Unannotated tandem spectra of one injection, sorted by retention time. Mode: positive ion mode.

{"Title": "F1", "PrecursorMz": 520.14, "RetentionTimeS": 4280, "mz": [415.0371, 361.0266, 360.0287, 359.0279, 355.0706, 346.9739, 345.9768, 344.9759, 302.0597, 301.0591, 300.0619, 299.0615, 283.0274, 282.0497, 281.0502, 239.0948, 227.0218, 226.0434, 225.0427, 223.0636, 221.0840, 177.1121, 168.0559, 167.0555, 150.0447, 149.0449], "intensity": [4, 2, 4, 11, 2, 7, 10, 24, 2, 17, 30, 100, 5, 3, 10, 7, 3, 3, 14, 10, 2, 8, 2, 15, 2, 22]}

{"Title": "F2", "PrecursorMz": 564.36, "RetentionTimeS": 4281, "mz": [482.8160, 481.8168, 479.8207, 463.8065, 443.8377, 426.8354, 426.7925, 425.8273, 423.8317, 418.9923, 414.2683, 413.2644, 407.8168, 406.8251, 405.8202, 403.7841, 389.8045, 359.0287, 355.0697, 344.9729, 310.3089, 301.1398, 300.0618, 299.0617, 285.0092, 282.2776, 233.1741, 225.0412, 223.0634, 221.1384, 178.1159, 177.1122, 175.1327, 175.0965, 173.0781, 157.1232], "intensity": [8, 100, 12, 20, 13, 3, 3, 91, 13, 3, 3, 25, 72, 3, 12, 8, 10, 18, 8, 4, 3, 4, 4, 16, 4, 4, 4, 3, 9, 7, 4, 68, 20, 10, 4, 6]}

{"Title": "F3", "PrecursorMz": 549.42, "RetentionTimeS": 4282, "mz": [547.3452, 426.7985, 425.8256, 418.9937, 408.7329, 380.7376, 367.2680, 360.0274, 359.0273, 355.0702, 344.9746, 309.2264, 308.8090, 305.1378, 299.0611, 288.0798, 285.0080, 283.9606, 266.9583, 251.1848, 248.9472, 239.9713, 239.0944, 234.1778, 233.1746, 225.0435, 222.9648, 221.9608, 211.9765, 177.1123, 177.0397, 176.1359, 175.1329, 165.9711, 159.1380, 157.1223], "intensity": [26, 14, 9, 9, 26, 11, 11, 10, 19, 20, 11, 10, 13, 9, 30, 11, 9, 11, 54, 9, 8, 45, 8, 9, 43, 14, 8, 76, 10, 24, 10, 10, 100, 10, 10, 51]}

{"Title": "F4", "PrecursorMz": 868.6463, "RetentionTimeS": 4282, "mz": [853.5862, 822.8385, 795.5404, 737.5011, 679.4604, 621.4156, 563.3845, 534.9702, 447.2909, 433.0564, 389.2508, 367.2680, 355.0688, 309.2273, 299.0608, 291.2156, 285.0096, 255.2323, 251.1858, 234.1788, 233.1746, 227.2001, 225.0412, 215.1643, 193.1434, 176.1365, 175.1328, 173.1174, 167.0549, 159.1379, 158.1257, 157.1223, 149.0231, 133.0859], "intensity": [3, 2, 3, 6, 6, 2, 2, 2, 3, 2, 2, 3, 4, 3, 9, 7, 7, 3, 6, 3, 39, 6, 2, 3, 2, 9, 100, 8, 2, 10, 3, 51, 21, 2]}

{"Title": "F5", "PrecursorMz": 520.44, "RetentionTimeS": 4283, "mz": [426.7955, 415.0358, 361.0265, 360.0283, 359.0285, 355.0698, 346.9734, 345.9757, 344.9756, 336.8387, 301.0590, 300.0617, 299.0615, 283.0306, 282.0516, 281.0507, 239.0943, 227.0220, 226.0431, 225.0427, 223.0638, 221.0839, 177.1120, 175.1330, 167.0552, 157.1221, 149.0448], "intensity": [5, 5, 3, 5, 14, 3, 6, 8, 23, 4, 15, 30, 100, 4, 3, 10, 8, 3, 3, 19, 13, 3, 20, 3, 13, 3, 22]}

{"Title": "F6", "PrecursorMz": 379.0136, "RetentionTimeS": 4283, "mz": [337.9736, 298.9381, 297.9371, 296.9351, 294.9402, 279.9267, 278.9244, 276.9299, 254.8883, 236.8777, 226.8934, 219.8750, 218.8668, 208.8829, 201.8646, 185.0808, 129.0184, 102.1282, 101.0966, 89.0602, 59.0500], "intensity": [2, 2, 11, 100, 7, 4, 34, 2, 12, 11, 4, 3, 3, 3, 3, 3, 9, 2, 2, 3, 2]}

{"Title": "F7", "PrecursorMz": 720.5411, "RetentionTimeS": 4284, "mz": [680.4638, 679.4590, 621.4184, 564.3793, 563.3757, 551.3302, 505.3354, 495.2663, 460.9514, 447.2924, 425.3122, 389.2500, 367.2683, 359.0281, 349.2568, 309.2268, 299.0615, 291.2298, 283.2621, 255.2318, 251.1847, 247.2054, 234.1777, 233.1745, 231.1591, 227.2002, 215.1637, 193.1432, 184.0732, 176.1360, 175.1328, 173.1174, 165.0909, 159.1378, 157.1223, 149.0235], "intensity": [4, 13, 11, 4, 9, 6, 9, 12, 3, 10, 5, 7, 8, 4, 5, 8, 4, 16, 6, 4, 5, 22, 6, 52, 3, 7, 5, 3, 7, 8, 100, 6, 5, 10, 39, 4]}

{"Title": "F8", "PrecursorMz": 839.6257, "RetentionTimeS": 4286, "mz": [795.5425, 737.4993, 679.4612, 621.4205, 505.3331, 447.2932, 389.2507, 367.2691, 309.2277, 291.2162, 251.1848, 234.1777, 233.1744, 227.2001, 215.1641, 176.1361, 175.1329, 173.1173, 159.1381, 158.1261, 157.1222, 130.1592, 118.0948, 117.0913, 116.0793], "intensity": [5, 4, 4, 4, 2, 4, 2, 4, 2, 4, 4, 4, 23, 9, 4, 9, 62, 4, 7, 4, 31, 2, 5, 100, 6]}

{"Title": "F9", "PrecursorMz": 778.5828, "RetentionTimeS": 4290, "mz": [738.5064, 737.5017, 679.4604, 621.4185, 563.3757, 505.3339, 447.2923, 425.3108, 389.2518, 367.2678, 361.0253, 360.0289, 359.0276, 357.0681, 356.0700, 355.0695, 309.2266, 301.0589, 300.0620, 299.0613, 291.2159, 287.0071, 286.0096, 285.0090, 255.2316, 251.1853, 234.1780, 233.1745, 227.2004, 225.0428, 223.0633, 215.1639, 176.1362, 175.1329, 173.1173, 167.0554], "intensity": [5, 15, 15, 11, 10, 10, 10, 5, 6, 6, 8, 8, 14, 8, 8, 16, 6, 7, 7, 18, 13, 5, 5, 14, 10, 6, 6, 46, 15, 7, 7, 5, 8, 100, 6, 6]}

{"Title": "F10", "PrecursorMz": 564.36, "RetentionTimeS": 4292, "mz": [482.8156, 481.8160, 480.8160, 479.8216, 463.8069, 460.9523, 443.8378, 426.7916, 425.8268, 423.8320, 419.9958, 418.9963, 414.2681, 413.2680, 408.7869, 407.8163, 405.8221, 403.7845, 389.8060, 381.8019, 363.7863, 359.0292, 355.0695, 300.0611, 299.0618, 285.0121, 282.2787, 239.0941, 233.1749, 223.0632, 221.1380, 178.1153, 177.1120, 175.1328, 175.0962, 157.1219], "intensity": [5, 100, 3, 12, 18, 4, 25, 18, 100, 14, 3, 4, 11, 28, 11, 75, 9, 5, 14, 4, 3, 16, 10, 5, 26, 3, 3, 4, 4, 4, 4, 4, 85, 14, 11, 4]}

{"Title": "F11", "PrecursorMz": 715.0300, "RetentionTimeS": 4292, "mz": [679.4597, 621.4149, 563.3746, 540.6491, 505.3322, 475.0032, 447.2919, 425.3100, 419.9949, 418.9951, 415.0355, 400.9836, 389.2494, 367.2689, 360.0282, 359.0276, 356.0706, 355.0697, 349.2584, 344.9746, 309.2268, 300.0625, 299.0611, 291.2157, 285.0090, 283.2628, 251.1848, 239.0946, 234.1778, 233.1745, 231.1585, 228.2033, 227.2003, 225.0425, 223.0627, 215.1631], "intensity": [9, 6, 9, 7, 6, 5, 7, 11, 5, 13, 6, 5, 6, 22, 5, 21, 10, 22, 9, 7, 18, 9, 26, 25, 15, 5, 15, 7, 15, 100, 7, 5, 90, 11, 8, 9]}

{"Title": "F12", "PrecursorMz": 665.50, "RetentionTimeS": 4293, "mz": [663.4424, 621.4181, 563.3745, 552.3325, 551.3293, 505.3347, 496.2694, 495.2655, 447.2928, 439.2020, 429.0882, 425.3110, 418.9942, 389.2507, 367.2686, 360.0288, 359.0279, 355.0693, 342.9969, 341.0171, 324.9862, 309.2274, 299.0616, 291.2144, 285.0092, 268.9785, 251.1849, 239.0944, 233.1742, 227.2003, 225.0428, 221.0839], "intensity": [3, 3, 3, 2, 2, 3, 4, 10, 4, 3, 3, 3, 4, 3, 3, 3, 100, 14, 6, 9, 5, 3, 14, 3, 20, 2, 2, 13, 16, 3, 13, 4]}

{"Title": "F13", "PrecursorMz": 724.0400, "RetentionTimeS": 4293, "mz": [721.4745, 680.4614, 679.4628, 661.4499, 621.4222, 564.3787, 563.3768, 561.3537, 505.3360, 496.2705, 495.2639, 448.2986, 447.2934, 425.3116, 389.2492, 371.2387, 367.2676, 349.2561, 331.2066, 313.2001, 309.2269, 299.0609, 291.2292, 291.2169, 255.2317, 251.1849, 247.2050, 239.0947, 234.1780, 233.1745, 231.1578, 227.2002, 225.0421, 223.0628, 215.1639, 199.1688], "intensity": [8, 9, 27, 4, 27, 4, 24, 4, 32, 5, 15, 4, 30, 18, 31, 4, 22, 10, 6, 8, 20, 17, 12, 12, 4, 11, 14, 9, 15, 100, 5, 12, 12, 16, 11, 10]}

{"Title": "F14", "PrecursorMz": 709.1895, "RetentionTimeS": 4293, "mz": [707.4800, 563.3752, 505.3329, 496.2677, 389.2497, 367.2688, 359.0289, 349.2565, 309.2270, 299.0606, 291.2156, 277.2163, 264.0647, 261.1339, 255.2316, 251.1852, 234.1771, 233.1739, 232.1135, 228.2037, 227.2004, 225.0426, 223.0640, 204.0907, 203.0929, 177.1121, 176.1362, 175.1329, 175.0695, 174.0718, 173.1177, 159.1376, 158.1255, 157.1223, 149.0232, 147.1018], "intensity": [23, 4, 4, 4, 4, 6, 7, 4, 8, 7, 9, 4, 4, 4, 4, 6, 8, 41, 6, 11, 65, 5, 5, 4, 7, 4, 11, 100, 5, 13, 6, 10, 5, 44, 17, 4]}

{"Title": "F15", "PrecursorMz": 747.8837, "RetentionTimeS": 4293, "mz": [737.5021, 679.4592, 621.4189, 563.3736, 505.3346, 460.9521, 447.2927, 418.9938, 389.2495, 361.0263, 360.0285, 359.0281, 357.0682, 356.0703, 355.0695, 344.9744, 301.0594, 300.0630, 299.0614, 291.2146, 287.0062, 286.0087, 285.0091, 251.1851, 234.1779, 233.1746, 227.2005, 225.0424, 223.0631, 184.0734, 176.1364, 175.1329, 173.1174, 167.0553, 159.1379, 157.1224], "intensity": [10, 10, 8, 8, 8, 5, 8, 9, 6, 10, 8, 15, 10, 10, 17, 6, 10, 9, 23, 10, 10, 8, 17, 6, 7, 47, 9, 9, 6, 12, 10, 100, 7, 9, 10, 38]}

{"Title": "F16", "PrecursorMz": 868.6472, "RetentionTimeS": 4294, "mz": [854.5833, 853.5894, 795.5434, 737.4993, 679.4604, 621.4178, 563.3759, 505.3359, 448.2982, 447.2924, 389.2499, 367.2684, 344.9775, 331.2092, 309.2274, 299.0610, 291.2154, 251.1858, 234.1782, 233.1747, 215.1641, 176.1363, 175.1329, 173.1179, 167.0336, 159.1377, 158.1263, 157.1223, 149.0235], "intensity": [2, 14, 17, 16, 17, 17, 14, 12, 2, 10, 10, 7, 2, 2, 7, 6, 3, 6, 2, 32, 3, 12, 100, 6, 2, 11, 3, 52, 18]}

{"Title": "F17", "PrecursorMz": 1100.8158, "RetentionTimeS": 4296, "mz": [1085.7600, 1027.7108, 969.6682, 911.6280, 853.5846, 795.5419, 737.5022, 679.4551, 621.4126, 563.3726, 505.3337, 460.9527, 418.9937, 389.2495, 360.0273, 359.0295, 355.0692, 344.9749, 309.2247, 300.0619, 299.0610, 287.0058, 286.0079, 285.0091, 283.0288, 251.0579, 239.0945, 234.1783, 233.1742, 225.0430, 176.1368, 175.1328, 173.1176, 167.0554, 159.1381, 157.1222], "intensity": [11, 13, 18, 13, 22, 12, 11, 6, 6, 4, 5, 5, 13, 4, 6, 29, 25, 14, 4, 11, 38, 5, 5, 25, 4, 4, 13, 5, 41, 24, 5, 100, 4, 18, 15, 55]}

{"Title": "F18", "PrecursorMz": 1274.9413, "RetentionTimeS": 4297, "mz": [969.6611, 911.6306, 853.5670, 534.9682, 460.9499, 419.9950, 418.9933, 415.0365, 361.0262, 360.0278, 359.0278, 357.0685, 356.0699, 355.0695, 345.9778, 344.9749, 342.9960, 301.0578, 300.0613, 299.0615, 287.0065, 286.0092, 285.0089, 283.0302, 281.0504, 268.9781, 240.0953, 239.0944, 233.1741, 227.0212, 226.0436, 225.0427, 223.0632, 221.0836, 177.0397, 175.1327], "intensity": [8, 5, 7, 5, 5, 9, 16, 9, 10, 26, 83, 5, 11, 50, 8, 21, 4, 14, 25, 100, 5, 13, 69, 11, 10, 13, 11, 55, 15, 16, 10, 62, 11, 16, 4, 35]}

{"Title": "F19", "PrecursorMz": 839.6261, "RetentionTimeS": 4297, "mz": [795.5396, 737.5037, 679.4587, 621.4205, 563.3764, 505.3357, 447.2918, 367.2684, 309.2267, 291.2152, 251.1848, 233.1748, 227.2002, 215.1644, 193.1435, 176.1364, 175.1328, 173.1174, 159.1378, 158.1257, 157.1223, 118.0946, 117.0912, 116.0794], "intensity": [3, 6, 6, 5, 5, 5, 4, 4, 4, 5, 4, 21, 7, 3, 3, 6, 63, 4, 8, 3, 33, 6, 100, 5]}

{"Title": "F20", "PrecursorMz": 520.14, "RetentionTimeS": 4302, "mz": [426.7976, 415.0349, 408.7867, 406.7932, 363.7872, 361.0247, 360.0273, 359.0287, 355.0685, 346.9734, 345.9758, 344.9758, 336.8387, 336.8009, 318.7914, 301.0588, 300.0619, 299.0611, 283.0294, 282.0510, 281.0512, 280.8130, 239.0945, 227.0210, 225.0423, 223.0633, 177.1118, 167.0553, 149.0447, 149.0233], "intensity": [23, 4, 12, 3, 3, 2, 5, 15, 7, 6, 10, 26, 12, 7, 5, 16, 33, 100, 5, 3, 12, 4, 8, 5, 19, 14, 23, 13, 22, 5]}

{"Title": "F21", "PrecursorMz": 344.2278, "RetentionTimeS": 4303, "mz": [177.1122, 174.9922, 134.0894, 133.0860, 116.1438, 98.9846, 90.0636, 89.0603, 87.0446], "intensity": [4, 5, 3, 41, 3, 31, 5, 100, 5]}

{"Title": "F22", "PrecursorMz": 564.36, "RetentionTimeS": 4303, "mz": [482.8183, 481.8163, 480.8226, 479.8222, 463.8038, 443.8371, 441.8423, 436.8196, 427.7996, 426.7929, 425.8271, 423.8339, 414.2679, 413.2656, 408.7803, 407.8163, 405.8231, 403.7859, 389.8049, 381.8004, 363.7881, 359.0278, 336.8019, 318.7912, 299.0618, 223.0635, 221.1378, 178.1160, 177.1121, 175.0966, 173.0785, 172.0944], "intensity": [8, 100, 4, 13, 13, 22, 2, 4, 4, 25, 93, 13, 4, 12, 10, 61, 9, 7, 10, 6, 4, 5, 6, 3, 6, 2, 6, 4, 44, 7, 3, 5]}

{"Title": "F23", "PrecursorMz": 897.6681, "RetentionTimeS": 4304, "mz": [895.5892, 853.5898, 803.3768, 795.5394, 738.5090, 737.5024, 679.4585, 621.4166, 563.3752, 505.3332, 447.2936, 425.3119, 389.2520, 367.2677, 359.0272, 355.0723, 309.2254, 299.0604, 291.2157, 285.0097, 251.1859, 234.1778, 233.1745, 215.1641, 176.1361, 175.1327, 173.1170, 159.1377, 158.1260, 157.1222, 155.1067, 149.0232, 133.0861], "intensity": [3, 14, 2, 11, 2, 11, 18, 10, 10, 11, 9, 3, 7, 4, 7, 3, 2, 7, 8, 3, 6, 3, 38, 3, 12, 100, 4, 11, 4, 52, 2, 4, 2]}

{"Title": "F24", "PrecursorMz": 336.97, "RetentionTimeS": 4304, "mz": [296.9331, 295.9275, 293.9076, 278.9242, 277.9179, 265.9169, 256.8888, 255.8900, 254.8882, 253.8800, 252.8946, 252.8686, 240.9094, 237.8790, 236.8778, 235.8707, 234.8819, 226.8937, 222.8982, 221.0320, 219.8744, 218.8668, 208.8828, 191.0207, 178.9851, 144.1743, 101.0965, 101.0602, 97.1016, 95.0859], "intensity": [9, 40, 5, 2, 3, 3, 2, 9, 100, 24, 7, 4, 3, 6, 75, 2, 7, 7, 2, 2, 2, 9, 6, 2, 2, 3, 3, 4, 3, 3]}

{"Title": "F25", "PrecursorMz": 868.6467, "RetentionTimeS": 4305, "mz": [853.5854, 795.5435, 737.5005, 679.4612, 621.4183, 563.3745, 505.3325, 447.2908, 367.2676, 359.0305, 344.9763, 309.2267, 291.2159, 251.1855, 234.1776, 233.1744, 227.2000, 215.1638, 176.1362, 175.1328, 173.1174, 167.0557, 159.1379, 158.1257, 157.1223, 149.0233, 137.1067], "intensity": [3, 6, 5, 5, 5, 4, 4, 3, 4, 2, 2, 6, 7, 6, 5, 34, 2, 3, 11, 100, 3, 2, 8, 3, 47, 10, 2]}

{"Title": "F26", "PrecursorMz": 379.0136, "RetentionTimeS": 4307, "mz": [337.9742, 298.9381, 297.9371, 296.9351, 294.9398, 279.9266, 278.9245, 276.9299, 254.8882, 236.8776, 226.8935, 219.8750, 218.8664, 208.8830, 201.8644, 185.0807, 130.1592, 129.0184, 116.1437, 102.1282, 101.0966, 89.0602, 59.0499], "intensity": [2, 2, 12, 100, 8, 4, 35, 2, 15, 12, 5, 4, 3, 3, 3, 4, 6, 12, 3, 4, 2, 3, 3]}

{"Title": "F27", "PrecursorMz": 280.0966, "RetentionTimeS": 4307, "mz": [226.8932, 208.8828, 180.0024, 179.0000, 177.0050, 164.9844, 161.9922, 160.9894, 159.9692, 158.9944, 150.0266, 149.0233, 148.9897, 148.9747, 146.9738, 136.9532, 131.9870, 130.9791, 130.1592, 118.9428, 116.9638, 116.9476, 107.9508, 101.0602, 90.9482, 89.9404, 83.0861, 74.9534, 72.9378, 59.0499, 57.0707, 55.9352], "intensity": [2, 2, 7, 100, 4, 2, 4, 59, 3, 2, 3, 26, 3, 3, 2, 43, 3, 3, 3, 70, 3, 3, 2, 3, 9, 3, 4, 3, 5, 6, 4, 3]}

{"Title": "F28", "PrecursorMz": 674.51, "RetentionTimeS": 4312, "mz": [671.9608, 497.7552, 481.7600, 475.0037, 454.8281, 453.7245, 452.7234, 442.7384, 434.7127, 426.7410, 425.7345, 420.9916, 419.9953, 418.9956, 415.0366, 381.8001, 363.7890, 361.0255, 359.0258, 358.0668, 357.0669, 356.0714, 355.0703, 336.8039, 318.7932, 301.0587, 300.0615, 299.0612, 291.2155, 287.0064, 285.0084, 233.1745, 228.2036, 227.2004, 225.0432, 223.0635], "intensity": [4, 5, 5, 6, 7, 14, 24, 7, 4, 8, 19, 4, 4, 11, 4, 7, 4, 4, 7, 5, 11, 7, 12, 6, 6, 6, 8, 14, 6, 6, 7, 27, 20, 100, 5, 5]}

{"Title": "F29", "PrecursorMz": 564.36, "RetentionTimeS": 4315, "mz": [482.8186, 481.8164, 480.8256, 479.8224, 463.8059, 443.8388, 441.8410, 427.7994, 426.7944, 425.8271, 423.8328, 418.8115, 414.2685, 413.2657, 408.7811, 407.8163, 405.8220, 403.7852, 389.8057, 381.7995, 363.7892, 359.0285, 355.0692, 344.9752, 336.8020, 318.7914, 301.1398, 299.0616, 285.0096, 235.9766, 223.0637, 221.1376, 178.1156, 177.1122, 175.1327, 175.0962], "intensity": [6, 91, 4, 12, 16, 22, 4, 5, 18, 100, 15, 3, 6, 16, 10, 55, 10, 7, 10, 6, 4, 14, 9, 3, 5, 4, 5, 9, 4, 4, 4, 4, 3, 36, 5, 5]}

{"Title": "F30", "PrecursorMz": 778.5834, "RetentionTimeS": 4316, "mz": [737.5002, 680.4600, 679.4581, 621.4176, 563.3767, 505.3345, 447.2919, 425.3123, 389.2504, 367.2672, 361.0256, 360.0277, 359.0286, 357.0677, 356.0701, 355.0696, 349.2577, 309.2269, 301.0585, 300.0624, 299.0609, 291.2158, 287.0066, 286.0092, 285.0092, 255.2318, 251.1853, 234.1782, 233.1746, 227.2004, 225.0425, 223.0633, 176.1361, 175.1329, 173.1172, 167.0560], "intensity": [13, 4, 12, 12, 10, 10, 10, 5, 7, 8, 7, 6, 14, 7, 6, 16, 6, 7, 5, 7, 16, 13, 4, 5, 13, 11, 7, 7, 51, 15, 6, 4, 9, 100, 6, 5]}

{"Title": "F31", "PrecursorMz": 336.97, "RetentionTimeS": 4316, "mz": [296.9326, 295.9273, 293.9078, 291.1100, 282.8830, 280.8677, 277.9161, 276.8728, 265.9177, 264.8724, 256.8896, 255.8893, 254.8882, 253.8803, 252.8932, 252.8716, 240.9096, 237.8792, 236.8778, 234.8825, 226.8936, 221.0315, 218.8669, 208.8831, 191.0212, 178.9850, 175.0262, 144.1748, 132.9797, 130.1593, 116.1436, 111.1171, 101.0966, 101.0602, 97.1016, 95.0860], "intensity": [8, 36, 5, 2, 3, 3, 3, 3, 2, 4, 3, 8, 100, 25, 7, 3, 3, 5, 73, 5, 10, 3, 8, 7, 4, 4, 3, 5, 2, 3, 4, 2, 4, 5, 3, 2]}

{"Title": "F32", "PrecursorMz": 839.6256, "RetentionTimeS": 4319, "mz": [795.5450, 737.5043, 679.4594, 621.4167, 563.3757, 553.4850, 505.3340, 447.2910, 425.3122, 389.2476, 367.2693, 309.2263, 299.0605, 291.2141, 234.1779, 233.1743, 227.2006, 215.1638, 176.1361, 175.1329, 159.1376, 157.1222, 133.0857, 118.0949, 117.0913, 116.0792], "intensity": [9, 8, 9, 8, 8, 2, 3, 3, 2, 3, 3, 2, 2, 3, 3, 23, 7, 5, 7, 63, 7, 31, 2, 8, 100, 6]}

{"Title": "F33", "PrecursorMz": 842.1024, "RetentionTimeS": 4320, "mz": [839.5739, 797.5490, 796.5484, 795.5419, 738.5024, 737.4998, 680.4655, 679.4594, 622.4212, 621.4182, 564.3796, 563.3755, 561.3586, 506.3352, 505.3354, 448.2958, 447.2915, 429.2816, 389.2508, 331.2092, 313.1982, 291.2165, 233.1744, 227.2002, 176.1359, 175.1328, 159.1380, 157.1223, 149.0233, 133.0858, 118.0947, 117.0913, 116.0792], "intensity": [3, 4, 12, 23, 10, 28, 10, 30, 11, 30, 8, 33, 3, 6, 26, 5, 26, 3, 21, 7, 6, 3, 22, 8, 3, 58, 8, 27, 22, 10, 6, 100, 6]}

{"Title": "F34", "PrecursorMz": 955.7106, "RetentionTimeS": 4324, "mz": [912.6317, 911.6359, 853.5832, 795.5483, 765.0773, 737.5015, 679.4584, 621.4151, 563.3768, 561.3616, 505.3328, 447.2919, 419.9957, 418.9939, 389.2478, 359.0271, 356.0684, 355.0699, 344.9754, 331.2094, 300.0614, 299.0606, 291.2133, 285.0092, 239.0943, 233.1748, 225.0420, 177.0396, 176.1360, 175.1327, 174.0713, 167.0555, 159.1378, 158.1244, 157.1221, 149.0452], "intensity": [7, 27, 20, 29, 5, 37, 31, 18, 19, 4, 19, 6, 5, 21, 14, 22, 5, 17, 6, 7, 6, 32, 4, 8, 7, 34, 14, 5, 4, 100, 4, 8, 7, 5, 47, 6]}

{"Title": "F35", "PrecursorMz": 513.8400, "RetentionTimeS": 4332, "mz": [454.8307, 436.8168, 427.7995, 426.7975, 424.8017, 415.8057, 409.7848, 408.7867, 406.7915, 397.7947, 382.8029, 381.7999, 379.8061, 365.8419, 364.8348, 364.7903, 363.7890, 354.8136, 346.8217, 343.8205, 338.8028, 337.8061, 336.8022, 335.8034, 334.8074, 325.8099, 319.7963, 318.7917, 316.7949, 309.8142, 308.8065, 285.8141, 280.8670, 264.8727, 149.0232, 144.1745], "intensity": [6, 6, 14, 100, 19, 10, 7, 45, 9, 9, 9, 79, 9, 6, 6, 5, 39, 6, 7, 6, 11, 16, 83, 6, 12, 17, 17, 74, 11, 7, 9, 10, 7, 7, 7, 5]}

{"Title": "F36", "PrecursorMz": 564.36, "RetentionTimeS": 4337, "mz": [482.8186, 481.8168, 479.8221, 463.8057, 460.9516, 443.8380, 441.8431, 427.8003, 426.7943, 425.8273, 423.8334, 418.9959, 418.8134, 415.0363, 414.2682, 413.2661, 408.7839, 407.8166, 405.8219, 403.7834, 389.8053, 381.8000, 363.7889, 359.0282, 355.0682, 344.9770, 336.8022, 318.7916, 301.1408, 299.0612, 285.0098, 225.0431, 223.0636, 177.1121, 175.1331, 175.0966], "intensity": [8, 100, 16, 13, 4, 31, 4, 5, 35, 94, 17, 4, 5, 5, 17, 54, 15, 59, 8, 8, 8, 13, 8, 23, 10, 7, 11, 9, 11, 16, 6, 6, 4, 49, 4, 6]}

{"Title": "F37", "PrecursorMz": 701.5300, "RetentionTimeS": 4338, "mz": [699.9772, 699.4766, 679.4590, 621.4174, 563.3757, 505.3328, 447.2921, 419.9961, 418.9942, 389.2514, 367.2687, 361.0259, 360.0284, 359.0280, 357.0670, 356.0699, 355.0694, 344.9764, 336.8022, 309.2271, 301.0589, 300.0620, 299.0614, 291.2168, 286.0092, 285.0092, 233.1746, 227.2003, 225.0426, 223.0634, 176.1364, 175.1328, 167.0554, 159.1379, 157.1223, 149.0449], "intensity": [85, 100, 12, 11, 10, 11, 11, 8, 20, 8, 8, 7, 18, 44, 11, 22, 57, 10, 7, 7, 8, 14, 57, 9, 10, 44, 36, 26, 18, 18, 9, 78, 16, 8, 35, 9]}

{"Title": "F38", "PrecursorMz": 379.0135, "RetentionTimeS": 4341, "mz": [337.9746, 298.9392, 297.9373, 296.9351, 294.9393, 282.9186, 282.8831, 281.9117, 280.8672, 279.9265, 278.9245, 278.8904, 276.9295, 266.9262, 264.9088, 264.8725, 260.9140, 254.9242, 254.8883, 253.8808, 236.9130, 236.8777, 226.8936, 225.8859, 224.8979, 219.8752, 218.8667, 208.8831, 201.8650, 185.0808, 130.1592, 129.0184, 102.1282, 89.0603, 59.0500, 57.0707], "intensity": [2, 2, 11, 100, 8, 5, 4, 10, 2, 4, 36, 3, 2, 2, 4, 5, 2, 7, 24, 5, 3, 18, 16, 2, 2, 4, 4, 10, 3, 4, 3, 13, 3, 3, 3, 2]}

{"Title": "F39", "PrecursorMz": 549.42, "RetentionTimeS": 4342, "mz": [547.3448, 489.8058, 471.7952, 454.8299, 436.8185, 428.8006, 427.8007, 426.7979, 425.7356, 415.8056, 413.2668, 409.7873, 408.7864, 408.7325, 382.8012, 381.7993, 381.7455, 380.7359, 364.7899, 363.7888, 359.0289, 355.0697, 338.8038, 337.8053, 336.8026, 319.7932, 318.7915, 308.8076, 299.0619, 266.9587, 239.9716, 233.1745, 221.9608, 177.1122, 175.1331, 157.1224], "intensity": [71, 20, 15, 29, 18, 20, 39, 100, 14, 13, 12, 14, 47, 24, 22, 76, 13, 12, 15, 48, 14, 15, 13, 16, 44, 15, 32, 24, 19, 24, 17, 19, 27, 26, 39, 19]}

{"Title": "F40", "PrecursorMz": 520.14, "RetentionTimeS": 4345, "mz": [426.7979, 415.0358, 361.0269, 360.0285, 359.0281, 346.9736, 345.9760, 344.9761, 302.0602, 301.0589, 300.0620, 299.0615, 283.0274, 282.0505, 281.0509, 239.0947, 227.0213, 226.0431, 225.0427, 223.0636, 177.1122, 167.0554, 150.0455, 149.0449], "intensity": [2, 4, 3, 3, 10, 6, 9, 23, 3, 17, 30, 100, 4, 2, 10, 8, 3, 2, 15, 11, 5, 15, 2, 21]}

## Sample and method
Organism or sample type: Theonella swinhoei
Instrument: Q Exactive
Preparation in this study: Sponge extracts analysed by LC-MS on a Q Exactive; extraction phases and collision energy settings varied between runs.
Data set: Theonella swinhoei (white chemotype)
